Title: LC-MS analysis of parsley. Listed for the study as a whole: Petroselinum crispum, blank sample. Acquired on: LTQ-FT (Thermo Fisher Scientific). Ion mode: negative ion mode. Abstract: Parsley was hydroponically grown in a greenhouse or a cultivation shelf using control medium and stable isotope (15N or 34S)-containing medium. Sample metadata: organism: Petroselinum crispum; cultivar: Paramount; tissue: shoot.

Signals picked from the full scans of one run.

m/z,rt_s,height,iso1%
561.1259,2331,5.3e4,28
477.1046,2331,3.4e4,31
495.2090,2331,3.0e4,21
581.6089,2331,3.0e4,-
526.2200,2331,2.7e4,-
1169.2869,2331,2.5e4,56
613.9195,2331,2.5e4,-
1495.3667,2331,2.2e4,58
480.4622,2331,2.1e4,-
145.0349,2331,2.1e4,-
690.6613,2331,2.1e4,-
823.1359,2331,1.8e4,59
552.5293,2331,1.7e4,-
1263.3667,2333,8.9e4,66
1159.3388,2333,7.3e4,49
1187.3693,2333,3.5e4,56
389.1822,2333,3.4e4,-
650.0351,2333,2.7e4,-
736.7029,2333,2.0e4,-
1381.2768,2333,1.9e4,-
713.3030,2335,6.4e4,39
433.1723,2335,3.0e4,23
581.6304,2335,2.3e4,-
526.2364,2335,2.2e4,-
650.0527,2335,2.1e4,-
971.3787,2335,2.0e4,63
557.1884,2335,1.9e4,-
1087.3166,2335,1.8e4,-
613.9405,2335,1.7e4,-
1165.3855,2337,8.7e4,59
1191.4000,2337,6.0e4,51
375.1664,2337,4.6e4,-
1021.2476,2337,3.2e4,50
873.3982,2337,2.9e4,45
1421.3154,2337,2.4e4,72
581.6164,2337,2.3e4,-
526.2257,2337,2.0e4,-
567.1937,2337,1.9e4,-
899.4140,2337,1.9e4,51
711.2875,2340,2.9e4,31
581.2097,2340,2.7e4,37
1161.3902,2340,2.2e4,65
951.4658,2340,1.8e4,-
699.2509,2342,7.2e4,41
593.1518,2342,4.1e4,27
1135.3738,2342,3.5e4,48
739.1878,2342,2.5e4,44
421.0981,2342,2.3e4,-
1083.3583,2342,1.7e4,63
651.2907,2344,3.1e4,19
385.1145,2344,3.0e4,20
431.1201,2344,2.9e4,22
803.3922,2344,2.9e4,34
827.1887,2344,2.8e4,36
825.3405,2344,2.0e4,48
605.2853,2344,1.9e4,-
493.1931,2346,1.8e4,22
619.1884,2348,7.2e4,28
683.1467,2348,6.9e4,28
521.1883,2348,1.8e4,29
671.2776,2348,1.8e4,31
665.1939,2349,3.4e4,32
827.3920,2349,2.4e4,44
1239.4361,2349,2.3e4,56
639.1573,2351,5.8e4,29
817.2198,2351,3.2e4,40
1263.4370,2351,2.2e4,87
845.2147,2351,2.1e4,38
1135.3515,2351,1.8e4,-
1163.3852,2351,1.8e4,47
565.2506,2353,1.0e5,26
335.1351,2353,5.6e4,14
519.2452,2353,3.5e4,27
489.1619,2353,3.4e4,21
361.1508,2353,2.6e4,-
517.1569,2353,2.5e4,23
526.2156,2353,2.3e4,-
799.3612,2353,1.9e4,44
449.1095,2355,9.0e4,19
503.1776,2355,5.7e4,25
551.1778,2355,4.9e4,29
431.1564,2355,2.6e4,20
495.1149,2355,2.1e4,23
477.1619,2355,1.7e4,-
1127.3260,2357,2.8e4,53
791.3348,2359,3.9e4,43
563.1624,2359,2.4e4,-
793.3507,2359,2.3e4,36
777.2250,2359,2.2e4,51
325.1328,2359,2.0e4,-
767.3345,2359,1.8e4,32
563.2351,2361,6.5e4,28
341.1246,2361,2.2e4,21
715.3185,2364,7.0e4,41
559.2039,2364,2.7e4,23
483.2089,2364,2.2e4,21
847.3614,2364,2.1e4,47
1053.2744,2364,2.0e4,37
462.1245,2364,1.8e4,-
895.4185,2364,1.8e4,38
655.2247,2366,9.2e4,31
789.3192,2366,4.0e4,37
835.3244,2368,6.2e4,41
481.2660,2368,5.3e4,21
591.1936,2368,3.4e4,27
839.3918,2368,2.8e4,47
533.1518,2368,2.0e4,28
551.1615,2368,1.9e4,-
307.1026,2370,7.1e4,12
305.1068,2370,3.5e4,-
371.0989,2370,3.5e4,16
1027.3303,2372,5.0e4,54
731.2601,2372,4.9e4,29
729.2642,2372,3.4e4,30
1023.2625,2374,7.5e4,45
355.1039,2374,2.6e4,17
371.1352,2374,1.9e4,21
1003.2565,2374,1.8e4,-
1015.4240,2374,1.7e4,44
447.0938,2376,6.9e4,25
1203.3634,2376,6.9e4,59
583.2040,2376,5.3e4,26
489.1044,2376,5.2e4,23
695.6487,2376,4.7e4,-
713.3030,2376,4.3e4,47
1043.2240,2376,1.9e4,85
1051.2593,2376,1.8e4,64
223.0451,2378,9.5e4,10
221.0493,2378,5.8e4,10
1173.3534,2378,2.2e4,62
1233.3514,2378,1.9e4,64
691.3008,2378,1.8e4,-
1077.3317,2381,1.0e5,54
609.2396,2381,9.6e4,27
1157.3584,2381,5.5e4,55
757.2932,2381,2.1e4,44
650.0151,2381,2.0e4,-
857.2003,2383,1.0e5,34
607.2439,2383,5.6e4,30
693.2965,2383,3.2e4,40
811.1945,2383,3.0e4,41
701.2499,2383,2.7e4,29
685.2551,2383,2.5e4,36
605.2296,2383,2.3e4,31
817.3140,2383,1.9e4,45
385.1872,2385,9.9e4,19
817.3867,2385,5.3e4,45
593.1518,2385,3.0e4,27
1015.4430,2385,2.7e4,56
437.1670,2385,2.6e4,26
581.5997,2385,2.3e4,-
526.2107,2385,2.2e4,-
823.3609,2385,1.8e4,51
889.3927,2387,1.1e5,42
679.1523,2387,5.8e4,31
813.3766,2387,5.2e4,46
1011.4292,2387,1.8e4,48
969.4194,2389,7.3e4,54
917.3307,2389,5.4e4,40
449.1095,2389,2.4e4,-
777.3193,2389,1.9e4,41
1111.3512,2391,8.3e4,54
544.2041,2391,3.2e4,26
913.3209,2391,3.2e4,38
507.1997,2391,2.1e4,20
517.1569,2391,1.9e4,-
985.4150,2391,1.8e4,61
1187.3686,2393,7.3e4,55
1107.3414,2393,5.4e4,51
669.1680,2393,4.2e4,32
449.1671,2393,3.7e4,-
993.3468,2393,3.6e4,44
1233.3744,2393,2.5e4,60
553.1572,2393,2.3e4,24
695.3165,2393,1.9e4,28
581.6100,2393,1.8e4,-
649.2356,2395,5.2e4,33
477.1044,2395,4.4e4,22
519.1150,2395,2.3e4,26
567.2665,2395,2.3e4,24
1257.3030,2395,2.0e4,64
665.1366,2397,3.1e4,35
575.1625,2397,2.0e4,27
439.1827,2397,1.9e4,-
629.2092,2399,2.6e4,27
551.1777,2399,2.2e4,28
401.1853,2399,2.0e4,-
459.1876,2401,8.5e4,-
497.2245,2401,5.5e4,20
699.2507,2401,3.1e4,28
477.1983,2404,9.7e4,25
498.1623,2404,7.2e4,23
563.2351,2404,3.7e4,33
379.1978,2406,5.5e4,15
775.2666,2406,2.4e4,43
635.3137,2408,8.5e4,25
519.1348,2408,8.3e4,21
547.2403,2408,6.5e4,24
517.1390,2408,5.2e4,20
537.1983,2410,2.4e4,23
